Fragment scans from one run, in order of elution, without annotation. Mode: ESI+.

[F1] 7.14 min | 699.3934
peak_mz=699.3934, h=100.0
peak_mz=184.0723, h=42.1
peak_mz=407.2756, h=25.1
peak_mz=315.1038, h=16.7
peak_mz=553.3346, h=12.5
peak_mz=503.2479, h=7.9
peak_mz=697.4147, h=6.4
peak_mz=408.2818, h=5.9
peak_mz=211.1290, h=3.6
peak_mz=357.1910, h=2.9

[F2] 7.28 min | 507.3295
peak_mz=507.3286, h=100.0
peak_mz=153.1269, h=57.8
peak_mz=171.1373, h=29.4
peak_mz=135.1159, h=21.6
peak_mz=154.1305, h=8.9
peak_mz=172.1407, h=6.6
peak_mz=97.0659, h=2.7
peak_mz=111.1161, h=2.5
peak_mz=136.1206, h=2.3
peak_mz=189.1470, h=2.3

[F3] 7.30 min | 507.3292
peak_mz=507.3285, h=100.0
peak_mz=153.1268, h=18.9
peak_mz=171.1371, h=12.4
peak_mz=135.1162, h=6.0
peak_mz=154.1300, h=4.2
peak_mz=172.1404, h=1.6
peak_mz=155.0666, h=1.3
peak_mz=97.0645, h=1.2
peak_mz=136.1181, h=1.1
peak_mz=186.0843, h=1.1

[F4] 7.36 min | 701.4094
peak_mz=701.4086, h=100.0
peak_mz=184.0720, h=25.2
peak_mz=409.2925, h=20.9
peak_mz=315.1045, h=15.8
peak_mz=555.3516, h=10.3
peak_mz=503.2459, h=7.6
peak_mz=410.2961, h=4.2
peak_mz=211.1296, h=3.0
peak_mz=556.3542, h=2.8
peak_mz=531.2816, h=2.1

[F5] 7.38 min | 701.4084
peak_mz=701.4086, h=100.0
peak_mz=184.0725, h=34.4
peak_mz=409.2927, h=23.8
peak_mz=315.1048, h=22.9
peak_mz=555.3505, h=11.0
peak_mz=503.2471, h=7.9
peak_mz=211.1301, h=4.4
peak_mz=410.2974, h=4.2
peak_mz=556.3541, h=4.1
peak_mz=316.1082, h=3.1

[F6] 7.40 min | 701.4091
peak_mz=701.4081, h=100.0
peak_mz=184.0721, h=37.9
peak_mz=409.2915, h=23.8
peak_mz=315.1043, h=17.1
peak_mz=555.3514, h=9.4
peak_mz=410.2947, h=6.6
peak_mz=503.2450, h=5.7
peak_mz=531.2784, h=5.0
peak_mz=211.1285, h=2.5
peak_mz=185.0758, h=2.3

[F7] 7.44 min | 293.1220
peak_mz=172.0742, h=100.0
peak_mz=268.0959, h=39.2
peak_mz=159.0699, h=19.6
peak_mz=269.1015, h=19.5
peak_mz=210.0908, h=18.1
peak_mz=268.1696, h=12.9
peak_mz=211.0958, h=12.8
peak_mz=173.0791, h=11.7
peak_mz=270.1773, h=8.7
peak_mz=286.1064, h=8.5

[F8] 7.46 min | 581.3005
peak_mz=371.1744, h=100.0
peak_mz=372.1790, h=26.0
peak_mz=268.1685, h=22.5
peak_mz=581.3024, h=20.2
peak_mz=189.1130, h=9.4
peak_mz=535.2606, h=5.3
peak_mz=268.0941, h=4.5
peak_mz=373.1758, h=3.6
peak_mz=525.8932, h=3.1
peak_mz=298.2178, h=3.0

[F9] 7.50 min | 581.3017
peak_mz=371.1749, h=100.0
peak_mz=372.1795, h=26.0
peak_mz=268.1689, h=24.2
peak_mz=581.2999, h=21.7
peak_mz=260.1653, h=9.1
peak_mz=373.1812, h=8.0
peak_mz=535.2627, h=5.3
peak_mz=268.0993, h=4.4
peak_mz=286.1796, h=4.0
peak_mz=517.2408, h=3.9

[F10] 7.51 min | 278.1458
peak_mz=159.0674, h=100.0
peak_mz=207.1134, h=13.5
peak_mz=242.1346, h=13.0
peak_mz=241.1091, h=12.2
peak_mz=173.0844, h=8.6
peak_mz=214.1226, h=7.9
peak_mz=149.0226, h=7.6
peak_mz=160.0697, h=4.9
peak_mz=255.1275, h=4.5
peak_mz=213.0921, h=3.8

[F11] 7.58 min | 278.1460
peak_mz=159.0677, h=100.0
peak_mz=207.1139, h=23.4
peak_mz=173.0829, h=12.5
peak_mz=278.1474, h=10.8
peak_mz=149.0247, h=8.4
peak_mz=214.1264, h=8.2
peak_mz=228.1174, h=7.5
peak_mz=221.1290, h=6.7
peak_mz=165.0898, h=6.6
peak_mz=178.0769, h=4.4

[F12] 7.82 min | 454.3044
peak_mz=184.0726, h=100.0
peak_mz=124.9996, h=11.1
peak_mz=166.1228, h=8.7
peak_mz=185.0729, h=8.0
peak_mz=184.1320, h=6.7
peak_mz=368.2576, h=6.4
peak_mz=371.1493, h=5.8
peak_mz=222.1466, h=5.6
peak_mz=95.0853, h=5.5
peak_mz=258.1704, h=5.5

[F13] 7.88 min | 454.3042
peak_mz=184.0716, h=100.0
peak_mz=185.0750, h=13.0
peak_mz=240.1553, h=11.6
peak_mz=222.1491, h=11.5
peak_mz=368.2541, h=9.6
peak_mz=258.1692, h=9.1
peak_mz=282.2735, h=8.9
peak_mz=86.0958, h=7.9
peak_mz=166.0628, h=6.6
peak_mz=244.1690, h=5.7

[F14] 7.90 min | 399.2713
peak_mz=399.2712, h=100.0
peak_mz=136.0597, h=6.1
peak_mz=72.0547, h=4.3
peak_mz=228.1945, h=4.0
peak_mz=397.1884, h=4.0
peak_mz=83.0861, h=3.9
peak_mz=379.2059, h=3.7
peak_mz=137.1356, h=3.6
peak_mz=235.0599, h=3.6
peak_mz=121.0623, h=3.3

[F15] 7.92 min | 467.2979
peak_mz=467.2976, h=100.0
peak_mz=325.1982, h=58.6
peak_mz=307.1873, h=18.9
peak_mz=183.0984, h=15.1
peak_mz=308.1911, h=9.9
peak_mz=326.2052, h=7.0
peak_mz=165.0864, h=4.7
peak_mz=79.0540, h=4.6
peak_mz=369.3213, h=4.0
peak_mz=286.1821, h=3.1

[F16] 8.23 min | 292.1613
peak_mz=159.0672, h=100.0
peak_mz=292.1627, h=19.4
peak_mz=173.0822, h=14.7
peak_mz=256.1515, h=9.7
peak_mz=221.1304, h=9.1
peak_mz=163.0984, h=8.9
peak_mz=255.1245, h=7.7
peak_mz=184.0751, h=6.7
peak_mz=278.1473, h=5.5
peak_mz=242.1546, h=5.2

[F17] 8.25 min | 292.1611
peak_mz=159.0674, h=100.0
peak_mz=173.0823, h=20.3
peak_mz=256.1511, h=16.6
peak_mz=292.1614, h=13.0
peak_mz=221.1292, h=10.9
peak_mz=242.1539, h=8.7
peak_mz=163.0991, h=7.4
peak_mz=255.1254, h=5.0
peak_mz=179.0821, h=4.9
peak_mz=160.0735, h=4.9

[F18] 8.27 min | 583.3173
peak_mz=583.3168, h=100.0
peak_mz=345.1595, h=10.3
peak_mz=346.1628, h=1.8
peak_mz=286.1795, h=1.4
peak_mz=260.1652, h=1.4
peak_mz=288.1944, h=1.2
peak_mz=328.1581, h=1.1
peak_mz=322.1803, h=1.1
peak_mz=189.1156, h=0.8
peak_mz=469.2879, h=0.7

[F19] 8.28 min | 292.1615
peak_mz=159.0675, h=100.0
peak_mz=292.1626, h=14.6
peak_mz=173.0844, h=14.5
peak_mz=221.1299, h=13.3
peak_mz=163.0993, h=11.3
peak_mz=255.1249, h=10.2
peak_mz=179.0860, h=8.2
peak_mz=256.1518, h=7.5
peak_mz=165.0665, h=6.4
peak_mz=233.1299, h=6.4

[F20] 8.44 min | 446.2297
peak_mz=446.2304, h=100.0
peak_mz=335.1123, h=31.7
peak_mz=171.1376, h=11.8
peak_mz=334.1060, h=8.4
peak_mz=307.0800, h=4.9
peak_mz=336.1144, h=2.9
peak_mz=312.2541, h=2.6
peak_mz=320.0884, h=2.3
peak_mz=215.1267, h=2.0
peak_mz=418.2018, h=2.0

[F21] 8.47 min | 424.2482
peak_mz=378.2059, h=100.0
peak_mz=211.0981, h=55.0
peak_mz=267.0876, h=16.7
peak_mz=379.2084, h=15.9
peak_mz=212.1021, h=10.7
peak_mz=239.0917, h=7.9
peak_mz=377.2952, h=7.6
peak_mz=171.1047, h=6.9
peak_mz=240.0999, h=5.1
peak_mz=268.1699, h=4.4

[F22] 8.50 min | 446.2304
peak_mz=446.2292, h=100.0
peak_mz=335.1131, h=19.0
peak_mz=307.0848, h=7.9
peak_mz=336.1104, h=5.3
peak_mz=334.1079, h=4.2
peak_mz=308.0973, h=3.6
peak_mz=320.0900, h=3.2
peak_mz=418.1911, h=2.8
peak_mz=399.2181, h=1.9
peak_mz=168.0613, h=1.8

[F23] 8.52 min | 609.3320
peak_mz=609.3332, h=100.0
peak_mz=345.1603, h=6.9
peak_mz=525.8951, h=3.2
peak_mz=260.1614, h=3.1
peak_mz=264.2687, h=2.9
peak_mz=370.2299, h=2.9
peak_mz=184.0742, h=2.3
peak_mz=537.3107, h=2.1
peak_mz=346.1688, h=2.1
peak_mz=288.1983, h=2.0

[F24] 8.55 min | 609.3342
peak_mz=609.3333, h=100.0
peak_mz=345.1597, h=13.3
peak_mz=264.2677, h=4.1
peak_mz=260.1641, h=3.8
peak_mz=525.8983, h=3.0
peak_mz=184.0753, h=2.0
peak_mz=348.1982, h=2.0
peak_mz=155.1120, h=1.8
peak_mz=537.3068, h=1.6
peak_mz=326.2122, h=1.5

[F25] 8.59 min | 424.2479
peak_mz=378.2051, h=100.0
peak_mz=211.0984, h=66.2
peak_mz=379.2104, h=33.8
peak_mz=267.0900, h=16.6
peak_mz=212.1012, h=9.7
peak_mz=268.1704, h=9.2
peak_mz=239.0938, h=6.3
peak_mz=380.2094, h=6.2
peak_mz=268.0928, h=4.5
peak_mz=315.1212, h=4.4

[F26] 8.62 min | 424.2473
peak_mz=378.2065, h=100.0
peak_mz=211.0995, h=62.8
peak_mz=379.2086, h=22.9
peak_mz=212.0997, h=12.9
peak_mz=267.0894, h=12.8
peak_mz=268.0952, h=6.5
peak_mz=380.2127, h=5.9
peak_mz=406.2914, h=5.5
peak_mz=239.0954, h=5.1
peak_mz=270.1838, h=4.4

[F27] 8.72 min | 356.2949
peak_mz=356.2946, h=100.0
peak_mz=244.1689, h=41.6
peak_mz=245.1730, h=15.0
peak_mz=272.2014, h=4.2
peak_mz=354.2745, h=3.4
peak_mz=175.1501, h=3.2
peak_mz=191.0576, h=3.2
peak_mz=155.1595, h=3.1
peak_mz=184.0762, h=3.1
peak_mz=149.0979, h=2.9

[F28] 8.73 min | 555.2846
peak_mz=483.2630, h=100.0
peak_mz=260.1635, h=34.1
peak_mz=484.2675, h=33.0
peak_mz=511.2996, h=19.3
peak_mz=268.0977, h=9.4
peak_mz=512.3040, h=8.6
peak_mz=485.2682, h=8.4
peak_mz=363.1712, h=7.1
peak_mz=258.1666, h=5.5
peak_mz=244.1655, h=5.1

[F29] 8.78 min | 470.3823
peak_mz=298.2734, h=100.0
peak_mz=258.1693, h=94.5
peak_mz=470.3826, h=70.4
peak_mz=299.2767, h=32.6
peak_mz=224.2367, h=19.8
peak_mz=259.1725, h=16.8
peak_mz=184.1333, h=15.8
peak_mz=240.1590, h=12.8
peak_mz=172.1317, h=10.6
peak_mz=166.1227, h=8.8

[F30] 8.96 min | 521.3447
peak_mz=521.3459, h=100.0
peak_mz=379.2445, h=43.0
peak_mz=307.1862, h=23.6
peak_mz=519.2621, h=12.4
peak_mz=333.2403, h=11.3
peak_mz=501.3740, h=8.6
peak_mz=237.1439, h=7.7
peak_mz=380.2509, h=7.6
peak_mz=351.2142, h=7.2
peak_mz=239.1257, h=4.5

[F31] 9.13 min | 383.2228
peak_mz=383.2226, h=100.0
peak_mz=381.2983, h=18.5
peak_mz=159.1214, h=17.3
peak_mz=327.2256, h=16.7
peak_mz=109.1024, h=15.3
peak_mz=198.1493, h=12.0
peak_mz=169.0636, h=11.2
peak_mz=160.0673, h=11.0
peak_mz=258.0835, h=10.0
peak_mz=123.0798, h=9.4

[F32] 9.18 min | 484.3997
peak_mz=312.2894, h=100.0
peak_mz=484.4006, h=55.6
peak_mz=258.1684, h=49.1
peak_mz=313.2937, h=23.0
peak_mz=184.1302, h=15.0
peak_mz=226.2528, h=14.5
peak_mz=238.2521, h=12.7
peak_mz=97.1014, h=11.9
peak_mz=240.1573, h=10.6
peak_mz=154.1203, h=10.2

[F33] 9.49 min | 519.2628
peak_mz=519.2629, h=100.0
peak_mz=517.3883, h=7.4
peak_mz=260.1614, h=7.2
peak_mz=469.3574, h=6.5
peak_mz=240.1360, h=6.2
peak_mz=500.3779, h=5.6
peak_mz=225.1093, h=5.4
peak_mz=122.0800, h=5.2
peak_mz=109.1030, h=4.9
peak_mz=482.3653, h=4.3

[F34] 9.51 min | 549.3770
peak_mz=549.3754, h=100.0
peak_mz=407.2759, h=26.8
peak_mz=379.2445, h=18.2
peak_mz=264.2675, h=18.0
peak_mz=335.2173, h=15.8
peak_mz=260.1613, h=8.3
peak_mz=408.2837, h=8.2
peak_mz=380.2488, h=7.4
peak_mz=237.1482, h=6.9
peak_mz=336.2205, h=5.2

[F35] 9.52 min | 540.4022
peak_mz=260.1631, h=100.0
peak_mz=261.1668, h=22.4
peak_mz=497.2796, h=19.8
peak_mz=264.2675, h=15.4
peak_mz=284.2952, h=14.8
peak_mz=522.5273, h=11.5
peak_mz=540.4045, h=10.7
peak_mz=282.2777, h=9.4
peak_mz=266.2856, h=8.9
peak_mz=441.2117, h=7.3

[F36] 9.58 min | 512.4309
peak_mz=260.1620, h=100.0
peak_mz=512.4276, h=22.9
peak_mz=258.1709, h=19.6
peak_mz=228.1948, h=15.0
peak_mz=370.2946, h=14.5
peak_mz=261.1657, h=14.0
peak_mz=493.3866, h=12.5
peak_mz=468.3455, h=11.9
peak_mz=480.3869, h=11.4
peak_mz=258.1458, h=10.5

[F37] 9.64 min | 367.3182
peak_mz=367.3211, h=100.0
peak_mz=209.0773, h=16.3
peak_mz=147.1183, h=13.7
peak_mz=133.1042, h=12.2
peak_mz=213.1633, h=11.6
peak_mz=198.1875, h=10.6
peak_mz=159.1194, h=8.1
peak_mz=107.0856, h=6.5
peak_mz=180.0661, h=6.5
peak_mz=95.0870, h=6.3

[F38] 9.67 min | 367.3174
peak_mz=367.3198, h=100.0
peak_mz=159.1168, h=21.1
peak_mz=147.1129, h=13.6
peak_mz=109.0998, h=12.9
peak_mz=123.0396, h=12.5
peak_mz=223.0958, h=11.7
peak_mz=209.0753, h=11.6
peak_mz=93.0714, h=11.1
peak_mz=95.0502, h=10.3
peak_mz=160.1201, h=10.2

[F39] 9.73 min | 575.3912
peak_mz=575.3898, h=100.0
peak_mz=433.2917, h=26.8
peak_mz=405.2605, h=23.2
peak_mz=335.2200, h=11.1
peak_mz=263.1608, h=7.4
peak_mz=406.2652, h=6.8
peak_mz=434.2951, h=6.5
peak_mz=260.1622, h=5.6
peak_mz=415.2869, h=4.6
peak_mz=261.1667, h=3.5

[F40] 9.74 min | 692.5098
peak_mz=692.5095, h=100.0
peak_mz=240.1577, h=65.5
peak_mz=520.3997, h=44.6
peak_mz=521.4030, h=17.9
peak_mz=258.1698, h=13.2
peak_mz=222.1476, h=10.6
peak_mz=505.3528, h=8.2
peak_mz=241.1611, h=7.6
peak_mz=223.1529, h=6.7
peak_mz=551.5070, h=6.5

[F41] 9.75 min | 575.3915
peak_mz=575.3904, h=100.0
peak_mz=433.2921, h=30.9
peak_mz=405.2606, h=16.1
peak_mz=260.1628, h=16.0
peak_mz=335.2187, h=15.4
peak_mz=434.2961, h=7.4
peak_mz=261.1662, h=7.2
peak_mz=263.1620, h=6.1
peak_mz=336.2197, h=4.3
peak_mz=531.3252, h=4.3

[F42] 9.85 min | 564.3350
peak_mz=564.3354, h=100.0
peak_mz=175.0618, h=88.6
peak_mz=259.1564, h=43.8
peak_mz=188.0704, h=39.3
peak_mz=260.1632, h=24.4
peak_mz=286.1800, h=15.9
peak_mz=500.3763, h=15.8
peak_mz=314.1735, h=15.1
peak_mz=288.1954, h=14.5
peak_mz=282.2808, h=13.5

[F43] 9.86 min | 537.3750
peak_mz=537.3755, h=100.0
peak_mz=260.1629, h=35.1
peak_mz=349.2353, h=30.6
peak_mz=497.2772, h=17.4
peak_mz=353.2307, h=17.4
peak_mz=264.2676, h=16.5
peak_mz=377.2670, h=16.2
peak_mz=495.2990, h=15.8
peak_mz=381.2597, h=12.4
peak_mz=282.2784, h=10.5

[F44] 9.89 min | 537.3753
peak_mz=537.3751, h=100.0
peak_mz=260.1631, h=52.2
peak_mz=497.2782, h=26.0
peak_mz=349.2344, h=20.1
peak_mz=377.2649, h=18.6
peak_mz=264.2676, h=15.4
peak_mz=282.2790, h=10.9
peak_mz=498.2814, h=9.2
peak_mz=353.2295, h=8.6
peak_mz=258.1483, h=8.5

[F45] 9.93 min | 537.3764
peak_mz=260.1624, h=100.0
peak_mz=537.3762, h=27.6
peak_mz=497.2788, h=20.3
peak_mz=264.2681, h=18.0
peak_mz=498.2837, h=11.8
peak_mz=282.2766, h=9.6
peak_mz=244.1682, h=8.0
peak_mz=261.1667, h=6.8
peak_mz=258.1480, h=5.6
peak_mz=535.3991, h=5.6

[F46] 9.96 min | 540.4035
peak_mz=260.1630, h=100.0
peak_mz=261.1660, h=14.0
peak_mz=538.4233, h=11.0
peak_mz=264.2667, h=9.1
peak_mz=497.2759, h=7.8
peak_mz=258.1460, h=6.5
peak_mz=276.1561, h=5.7
peak_mz=284.1658, h=4.8
peak_mz=498.2761, h=4.1
peak_mz=244.1712, h=4.1

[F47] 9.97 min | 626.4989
peak_mz=308.2566, h=100.0
peak_mz=626.4974, h=66.9
peak_mz=286.1999, h=50.9
peak_mz=377.2792, h=42.8
peak_mz=426.3569, h=28.3
peak_mz=309.2595, h=22.3
peak_mz=233.1895, h=13.0
peak_mz=427.3590, h=9.2
peak_mz=268.1894, h=9.1
peak_mz=378.2818, h=8.6

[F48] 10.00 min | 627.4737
peak_mz=308.2574, h=100.0
peak_mz=377.2790, h=42.8
peak_mz=627.4741, h=29.4
peak_mz=286.1999, h=23.5
peak_mz=309.2620, h=22.1
peak_mz=426.3579, h=14.7
peak_mz=233.1892, h=13.6
peak_mz=102.0553, h=7.1
peak_mz=378.2824, h=6.6
peak_mz=525.8948, h=5.2

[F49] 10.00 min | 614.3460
peak_mz=334.1047, h=100.0
peak_mz=312.1218, h=92.7
peak_mz=335.1075, h=24.3
peak_mz=614.3419, h=22.9
peak_mz=313.1263, h=19.5
peak_mz=612.4304, h=5.6
peak_mz=288.1951, h=5.5
peak_mz=260.1637, h=4.6
peak_mz=336.1100, h=4.4
peak_mz=261.1660, h=3.7

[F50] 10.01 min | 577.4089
peak_mz=577.4066, h=100.0
peak_mz=260.1641, h=44.9
peak_mz=407.2740, h=18.7
peak_mz=288.1950, h=12.9
peak_mz=575.3995, h=12.2
peak_mz=363.2483, h=10.6
peak_mz=237.1448, h=8.9
peak_mz=379.2489, h=8.7
peak_mz=272.2018, h=7.5
peak_mz=435.3097, h=7.2

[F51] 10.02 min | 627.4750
peak_mz=308.2576, h=100.0
peak_mz=377.2793, h=44.6
peak_mz=309.2614, h=25.4
peak_mz=627.4791, h=24.8
peak_mz=286.2005, h=20.1
peak_mz=258.1694, h=15.1
peak_mz=233.1898, h=11.2
peak_mz=426.3573, h=10.9
peak_mz=454.3892, h=8.3
peak_mz=102.0552, h=7.1

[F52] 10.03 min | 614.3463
peak_mz=312.1225, h=100.0
peak_mz=334.1030, h=43.8
peak_mz=313.1251, h=24.5
peak_mz=614.3439, h=18.6
peak_mz=335.1075, h=12.0
peak_mz=288.1949, h=5.1
peak_mz=284.0912, h=4.8
peak_mz=314.1266, h=3.7
peak_mz=319.2236, h=3.0

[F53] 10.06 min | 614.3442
peak_mz=312.1230, h=100.0
peak_mz=614.3457, h=25.9
peak_mz=313.1266, h=20.2
peak_mz=334.1067, h=15.3
peak_mz=612.4343, h=6.3
peak_mz=319.2247, h=5.4
peak_mz=288.1968, h=4.1
peak_mz=333.2042, h=4.0
peak_mz=529.8892, h=3.7
peak_mz=284.0941, h=3.5

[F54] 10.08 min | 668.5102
peak_mz=668.5099, h=100.0
peak_mz=240.1589, h=87.1
peak_mz=496.4008, h=71.4
peak_mz=222.1477, h=23.3
peak_mz=497.4033, h=20.0
peak_mz=258.1692, h=17.2
peak_mz=241.1615, h=14.4
peak_mz=264.2666, h=9.6
peak_mz=412.2689, h=6.2
peak_mz=184.1327, h=5.5

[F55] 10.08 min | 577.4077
peak_mz=577.4085, h=100.0
peak_mz=407.2771, h=19.3
peak_mz=260.1630, h=15.1
peak_mz=435.3123, h=11.2
peak_mz=335.2197, h=9.7
peak_mz=286.1787, h=5.4
peak_mz=284.1624, h=5.1
peak_mz=575.4299, h=4.2
peak_mz=363.2483, h=4.2
peak_mz=264.2697, h=4.1

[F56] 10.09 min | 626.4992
peak_mz=626.5010, h=100.0
peak_mz=258.1699, h=76.8
peak_mz=525.8992, h=43.9
peak_mz=454.3907, h=42.6
peak_mz=526.8965, h=34.4
peak_mz=543.9086, h=32.3
peak_mz=184.1339, h=18.9
peak_mz=545.4014, h=18.4
peak_mz=527.9001, h=17.8
peak_mz=308.2602, h=16.9

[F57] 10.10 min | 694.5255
peak_mz=694.5253, h=100.0
peak_mz=240.1585, h=67.0
peak_mz=522.4158, h=49.0
peak_mz=523.4185, h=20.3
peak_mz=222.1481, h=16.0
peak_mz=258.1697, h=11.6
peak_mz=241.1617, h=7.0
peak_mz=412.2690, h=5.1
peak_mz=184.1325, h=4.9
peak_mz=204.1392, h=4.3

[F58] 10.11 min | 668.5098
peak_mz=668.5096, h=100.0
peak_mz=240.1582, h=64.3
peak_mz=496.3998, h=52.1
peak_mz=497.4041, h=19.7
peak_mz=258.1700, h=17.6
peak_mz=222.1494, h=15.3
peak_mz=241.1611, h=8.8
peak_mz=264.2670, h=8.7
peak_mz=666.4655, h=8.5
peak_mz=412.2685, h=7.5

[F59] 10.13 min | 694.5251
peak_mz=694.5241, h=100.0
peak_mz=240.1583, h=85.0
peak_mz=522.4160, h=61.1
peak_mz=222.1487, h=20.7
peak_mz=258.1688, h=19.6
peak_mz=523.4193, h=16.7
peak_mz=241.1624, h=11.7
peak_mz=172.1333, h=7.1
peak_mz=223.1506, h=5.6
peak_mz=204.1379, h=4.7

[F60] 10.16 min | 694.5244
peak_mz=694.5253, h=100.0
peak_mz=240.1586, h=71.3
peak_mz=522.4141, h=66.6
peak_mz=222.1474, h=21.2
peak_mz=258.1686, h=20.2
peak_mz=523.4191, h=15.4
peak_mz=241.1637, h=10.4
peak_mz=172.1331, h=6.0
peak_mz=412.2687, h=5.9
peak_mz=524.4185, h=4.3

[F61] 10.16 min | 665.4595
peak_mz=665.4596, h=100.0
peak_mz=353.2283, h=14.8
peak_mz=523.3593, h=10.1
peak_mz=505.3495, h=9.8
peak_mz=477.3190, h=9.7
peak_mz=381.2599, h=9.1
peak_mz=495.3294, h=7.5
peak_mz=325.1985, h=7.1
peak_mz=335.2173, h=6.9
peak_mz=264.2687, h=6.1

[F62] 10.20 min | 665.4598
peak_mz=665.4604, h=100.0
peak_mz=264.2671, h=19.6
peak_mz=523.3625, h=16.1
peak_mz=381.2614, h=15.2
peak_mz=353.2274, h=14.2
peak_mz=505.3528, h=11.5
peak_mz=307.1904, h=8.0
peak_mz=363.2502, h=7.4
peak_mz=265.2734, h=7.4
peak_mz=335.2205, h=5.1

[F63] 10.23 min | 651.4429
peak_mz=651.4432, h=100.0
peak_mz=491.3345, h=17.4
peak_mz=264.2666, h=13.5
peak_mz=353.2318, h=12.9
peak_mz=325.2002, h=11.8
peak_mz=495.3268, h=11.5
peak_mz=349.2341, h=10.0
peak_mz=463.2992, h=7.7
peak_mz=321.2019, h=7.1
peak_mz=260.1649, h=6.3

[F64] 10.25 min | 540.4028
peak_mz=260.1630, h=100.0
peak_mz=258.1488, h=21.6
peak_mz=261.1668, h=19.3
peak_mz=538.4203, h=10.1
peak_mz=540.4036, h=9.3
peak_mz=497.2764, h=8.3
peak_mz=288.1973, h=8.2
peak_mz=264.2679, h=7.0
peak_mz=498.2870, h=5.3
peak_mz=259.1511, h=4.7

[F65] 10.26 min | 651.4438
peak_mz=651.4472, h=100.0
peak_mz=264.2690, h=19.3
peak_mz=491.3337, h=18.9
peak_mz=495.3262, h=13.7
peak_mz=649.4568, h=12.0
peak_mz=463.3046, h=10.1
peak_mz=527.8987, h=8.9
peak_mz=377.2673, h=7.8
peak_mz=649.4236, h=7.7
peak_mz=260.1700, h=7.7

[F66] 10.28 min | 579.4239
peak_mz=579.4239, h=100.0
peak_mz=501.3792, h=38.2
peak_mz=286.1808, h=33.5
peak_mz=409.2946, h=28.6
peak_mz=577.4085, h=16.0
peak_mz=288.1935, h=15.9
peak_mz=363.1728, h=12.0
peak_mz=264.1242, h=9.3
peak_mz=564.4667, h=8.9
peak_mz=381.2633, h=8.7

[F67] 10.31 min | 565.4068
peak_mz=565.4079, h=100.0
peak_mz=286.1800, h=36.3
peak_mz=288.1937, h=28.5
peak_mz=312.1215, h=26.4
peak_mz=377.2671, h=20.3
peak_mz=381.2603, h=13.8
peak_mz=349.2369, h=12.6
peak_mz=260.1638, h=11.0
peak_mz=282.2811, h=7.3
peak_mz=563.4322, h=7.1

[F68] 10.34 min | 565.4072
peak_mz=565.4076, h=100.0
peak_mz=288.1949, h=48.3
peak_mz=312.1238, h=42.3
peak_mz=286.1783, h=26.5
peak_mz=260.1649, h=24.5
peak_mz=310.3138, h=21.5
peak_mz=377.2675, h=21.4
peak_mz=563.4290, h=17.4
peak_mz=284.1654, h=16.1
peak_mz=282.2788, h=13.4

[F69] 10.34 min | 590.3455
peak_mz=312.1223, h=100.0
peak_mz=334.1044, h=88.1
peak_mz=590.3488, h=18.5
peak_mz=175.0628, h=17.5
peak_mz=188.0710, h=13.7
peak_mz=287.1860, h=13.4
peak_mz=288.1965, h=12.6
peak_mz=313.1256, h=10.5
peak_mz=335.1093, h=9.8
peak_mz=284.0934, h=8.8

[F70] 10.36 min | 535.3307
peak_mz=363.1707, h=100.0
peak_mz=307.1080, h=39.1
peak_mz=419.2346, h=31.1
peak_mz=282.2792, h=24.0
peak_mz=497.2792, h=17.5
peak_mz=364.1748, h=16.6
peak_mz=251.0472, h=11.7
peak_mz=308.1121, h=9.4
peak_mz=420.2342, h=5.9
peak_mz=441.2152, h=5.5

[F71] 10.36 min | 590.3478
peak_mz=312.1223, h=100.0
peak_mz=334.1033, h=70.8
peak_mz=310.3088, h=19.9
peak_mz=313.1263, h=14.8
peak_mz=590.3491, h=12.8
peak_mz=175.0618, h=12.2
peak_mz=188.0712, h=10.1
peak_mz=114.0904, h=9.3
peak_mz=335.1077, h=9.3
peak_mz=288.1933, h=6.7

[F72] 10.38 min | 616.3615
peak_mz=312.1220, h=100.0
peak_mz=334.1047, h=66.8
peak_mz=313.1260, h=22.2
peak_mz=616.3646, h=22.0
peak_mz=335.1087, h=17.6
peak_mz=143.0811, h=6.6
peak_mz=280.1757, h=3.2
peak_mz=133.0636, h=3.0

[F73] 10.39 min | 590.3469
peak_mz=312.1217, h=100.0
peak_mz=590.3467, h=19.3
peak_mz=313.1260, h=14.2
peak_mz=548.3374, h=8.4
peak_mz=334.1070, h=7.3
peak_mz=175.0616, h=7.1
peak_mz=310.3100, h=7.0
peak_mz=312.1962, h=6.9
peak_mz=284.0950, h=3.8
peak_mz=286.1784, h=3.5

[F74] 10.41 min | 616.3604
peak_mz=312.1226, h=100.0
peak_mz=313.1261, h=20.5
peak_mz=616.3638, h=14.7
peak_mz=334.1054, h=8.3
peak_mz=284.0888, h=4.5
peak_mz=335.1057, h=4.3

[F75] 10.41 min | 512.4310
peak_mz=512.4294, h=100.0
peak_mz=272.1849, h=93.6
peak_mz=326.3056, h=81.4
peak_mz=258.1485, h=35.7
peak_mz=327.3121, h=21.7
peak_mz=480.3851, h=21.2
peak_mz=198.1480, h=18.8
peak_mz=252.2674, h=16.6
peak_mz=260.1646, h=15.2
peak_mz=273.1885, h=14.8

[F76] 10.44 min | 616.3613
peak_mz=312.1213, h=100.0
peak_mz=313.1252, h=25.4
peak_mz=616.3633, h=22.3
peak_mz=334.1045, h=9.6
peak_mz=284.0895, h=5.2
peak_mz=260.1647, h=4.9

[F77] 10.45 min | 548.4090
peak_mz=260.1637, h=100.0
peak_mz=268.1682, h=47.7
peak_mz=261.1672, h=20.7
peak_mz=269.1724, h=15.2
peak_mz=270.1847, h=7.6
peak_mz=284.1654, h=5.8

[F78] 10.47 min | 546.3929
peak_mz=260.1631, h=100.0
peak_mz=268.1686, h=49.6
peak_mz=261.1671, h=25.2
peak_mz=284.1645, h=10.3
peak_mz=269.1749, h=9.5
peak_mz=266.1507, h=5.3
peak_mz=262.1709, h=3.4
peak_mz=183.0661, h=3.1

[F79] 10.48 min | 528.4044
peak_mz=260.1627, h=100.0
peak_mz=242.1528, h=65.5
peak_mz=261.1650, h=26.8
peak_mz=370.2722, h=21.9
peak_mz=386.2655, h=21.8
peak_mz=526.4404, h=17.8
peak_mz=272.1606, h=15.2
peak_mz=371.2794, h=14.9
peak_mz=243.1537, h=13.9
peak_mz=270.1844, h=12.5

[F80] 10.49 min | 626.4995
peak_mz=626.5005, h=100.0
peak_mz=426.3594, h=58.2
peak_mz=286.2000, h=57.9
peak_mz=427.3591, h=45.6
peak_mz=525.8971, h=36.7
peak_mz=352.3213, h=28.6
peak_mz=212.1633, h=24.8
peak_mz=337.2316, h=23.6
peak_mz=527.8970, h=19.3
peak_mz=287.2081, h=18.2

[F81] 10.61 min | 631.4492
peak_mz=240.0879, h=100.0
peak_mz=241.0933, h=64.2
peak_mz=226.0734, h=24.4
peak_mz=239.0797, h=19.8
peak_mz=222.0777, h=19.7
peak_mz=242.0989, h=11.8
peak_mz=223.0868, h=10.9
peak_mz=629.4780, h=10.4
peak_mz=631.4493, h=10.0
peak_mz=616.4212, h=9.2

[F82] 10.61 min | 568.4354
peak_mz=288.1952, h=100.0
peak_mz=286.1796, h=43.7
peak_mz=260.1637, h=24.8
peak_mz=568.4405, h=17.1
peak_mz=284.1631, h=16.2
peak_mz=289.1968, h=10.7
peak_mz=530.8867, h=10.1
peak_mz=396.3763, h=9.9
peak_mz=396.3494, h=9.8
peak_mz=310.3108, h=9.6

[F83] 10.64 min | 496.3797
peak_mz=260.1641, h=100.0
peak_mz=242.1538, h=28.7
peak_mz=354.3336, h=15.5
peak_mz=261.1676, h=14.9
peak_mz=232.1326, h=14.6
peak_mz=228.1946, h=11.9
peak_mz=159.0689, h=9.6
peak_mz=243.1535, h=7.3
peak_mz=494.3869, h=6.6
peak_mz=355.3430, h=5.9

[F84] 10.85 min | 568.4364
peak_mz=286.1786, h=100.0
peak_mz=264.2664, h=72.3
peak_mz=288.1945, h=54.3
peak_mz=304.1865, h=24.8
peak_mz=260.1615, h=24.4
peak_mz=287.1833, h=20.5
peak_mz=568.4381, h=15.5
peak_mz=566.4517, h=15.0
peak_mz=272.1982, h=14.5
peak_mz=265.2687, h=12.5

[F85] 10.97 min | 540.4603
peak_mz=272.1851, h=100.0
peak_mz=540.4622, h=78.4
peak_mz=354.3338, h=55.2
peak_mz=286.1767, h=33.2
peak_mz=283.2818, h=30.4
peak_mz=258.1459, h=27.9
peak_mz=282.2762, h=26.4
peak_mz=260.1619, h=17.6
peak_mz=538.4293, h=17.4
peak_mz=281.3001, h=15.5

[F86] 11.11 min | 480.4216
peak_mz=480.4197, h=100.0
peak_mz=256.1703, h=3.6
peak_mz=244.1646, h=3.1
peak_mz=235.8353, h=2.6
peak_mz=477.3784, h=2.6
peak_mz=225.1546, h=2.4
peak_mz=149.1307, h=2.3
peak_mz=151.0710, h=2.1
peak_mz=121.0606, h=2.1
peak_mz=478.3973, h=2.0

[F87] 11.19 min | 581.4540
peak_mz=301.2128, h=100.0
peak_mz=581.4536, h=16.0
peak_mz=302.2182, h=14.6
peak_mz=288.1950, h=4.2

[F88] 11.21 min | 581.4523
peak_mz=301.2122, h=100.0
peak_mz=581.4521, h=19.0
peak_mz=302.2151, h=17.0

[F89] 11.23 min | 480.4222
peak_mz=480.4201, h=100.0
peak_mz=478.4038, h=46.3
peak_mz=244.1707, h=7.9
peak_mz=201.0823, h=5.8
peak_mz=183.0605, h=4.9
peak_mz=139.0352, h=4.7
peak_mz=266.2860, h=4.5
peak_mz=308.2165, h=4.5
peak_mz=255.1275, h=4.4
peak_mz=191.0744, h=4.3

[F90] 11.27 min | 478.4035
peak_mz=478.4037, h=100.0
peak_mz=244.1683, h=15.6
peak_mz=476.3833, h=8.4
peak_mz=242.1539, h=7.4
peak_mz=95.0844, h=2.9
peak_mz=252.0500, h=2.4
peak_mz=193.0797, h=1.9
peak_mz=312.1543, h=1.8
peak_mz=95.0471, h=1.6
peak_mz=186.0830, h=1.6

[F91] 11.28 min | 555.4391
peak_mz=260.1659, h=100.0
peak_mz=273.1812, h=68.1
peak_mz=301.2129, h=42.8
peak_mz=288.1953, h=42.5
peak_mz=555.4391, h=24.0
peak_mz=261.1705, h=20.5
peak_mz=289.1974, h=16.0
peak_mz=314.1819, h=14.3
peak_mz=354.3355, h=14.2
peak_mz=313.1839, h=14.0

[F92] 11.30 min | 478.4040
peak_mz=478.4027, h=100.0
peak_mz=244.1689, h=24.6
peak_mz=245.1720, h=5.0
peak_mz=476.3869, h=2.7
peak_mz=81.0691, h=1.7
peak_mz=242.1576, h=1.4
peak_mz=95.0837, h=1.3
peak_mz=159.0684, h=1.1
peak_mz=200.1066, h=1.1
peak_mz=97.1037, h=1.0

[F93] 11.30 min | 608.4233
peak_mz=608.4196, h=100.0
peak_mz=525.8953, h=67.6
peak_mz=526.8983, h=28.7
peak_mz=543.9089, h=21.8
peak_mz=527.8959, h=19.9
peak_mz=528.8942, h=18.1
peak_mz=529.8863, h=15.8
peak_mz=544.9070, h=13.0
peak_mz=524.9068, h=10.1
peak_mz=438.4319, h=9.6

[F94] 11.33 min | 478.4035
peak_mz=478.4026, h=100.0
peak_mz=244.1690, h=18.3
peak_mz=476.3904, h=3.6
peak_mz=81.0692, h=2.2
peak_mz=245.1714, h=2.1
peak_mz=270.1818, h=1.3
peak_mz=263.1268, h=1.1
peak_mz=97.0976, h=0.9
peak_mz=322.2308, h=0.9
peak_mz=419.2431, h=0.9

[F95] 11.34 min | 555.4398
peak_mz=288.1954, h=100.0
peak_mz=260.1632, h=58.3
peak_mz=289.2006, h=24.6
peak_mz=273.1807, h=24.3
peak_mz=261.1696, h=19.7
peak_mz=354.3363, h=16.6
peak_mz=299.1959, h=13.9
peak_mz=298.2034, h=13.6
peak_mz=193.0837, h=12.6
peak_mz=296.2025, h=12.6

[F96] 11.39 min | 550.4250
peak_mz=286.1790, h=100.0
peak_mz=288.1931, h=41.6
peak_mz=270.1850, h=32.6
peak_mz=287.1828, h=18.0
peak_mz=268.1660, h=17.2
peak_mz=296.2013, h=13.6
peak_mz=260.1624, h=8.3
peak_mz=123.0420, h=6.5
peak_mz=417.3059, h=5.6
peak_mz=162.0649, h=5.6

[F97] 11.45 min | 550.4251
peak_mz=288.1948, h=100.0
peak_mz=286.1772, h=30.4
peak_mz=260.1649, h=29.3
peak_mz=270.1829, h=28.0
peak_mz=289.1985, h=25.2
peak_mz=268.1687, h=9.2
peak_mz=550.4257, h=5.9
peak_mz=287.1815, h=4.9
peak_mz=261.1684, h=4.7
peak_mz=182.1876, h=3.8

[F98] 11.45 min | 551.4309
peak_mz=288.1944, h=100.0
peak_mz=286.1793, h=52.9
peak_mz=270.1834, h=36.1
peak_mz=289.1985, h=21.8
peak_mz=268.1698, h=21.7
peak_mz=260.1664, h=14.8
peak_mz=287.1858, h=10.6
peak_mz=271.1860, h=8.4
peak_mz=261.1692, h=7.8
peak_mz=313.1804, h=7.3

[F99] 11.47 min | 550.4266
peak_mz=288.1940, h=100.0
peak_mz=286.1794, h=49.9
peak_mz=270.1836, h=34.5
peak_mz=289.1983, h=26.6
peak_mz=260.1634, h=24.9
peak_mz=268.1677, h=22.7
peak_mz=287.1828, h=16.1
peak_mz=271.1837, h=11.0
peak_mz=137.0632, h=6.6
peak_mz=162.0538, h=5.8

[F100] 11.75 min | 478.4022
peak_mz=478.4070, h=100.0
peak_mz=244.1673, h=11.2
peak_mz=270.1828, h=7.5
peak_mz=187.0976, h=6.8
peak_mz=284.2059, h=5.7
peak_mz=286.8972, h=4.0
peak_mz=209.1112, h=3.7
peak_mz=191.1776, h=3.6
peak_mz=249.1115, h=3.5
peak_mz=139.0744, h=3.4

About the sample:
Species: Pseudomonas aeruginosa
Instrument: impact
Medium: Soothill artificial sputum medium
Setting: static 24-well plate, 37 C
Strain: PAO1
Porcine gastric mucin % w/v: 0.5
Time: 72 h
Study: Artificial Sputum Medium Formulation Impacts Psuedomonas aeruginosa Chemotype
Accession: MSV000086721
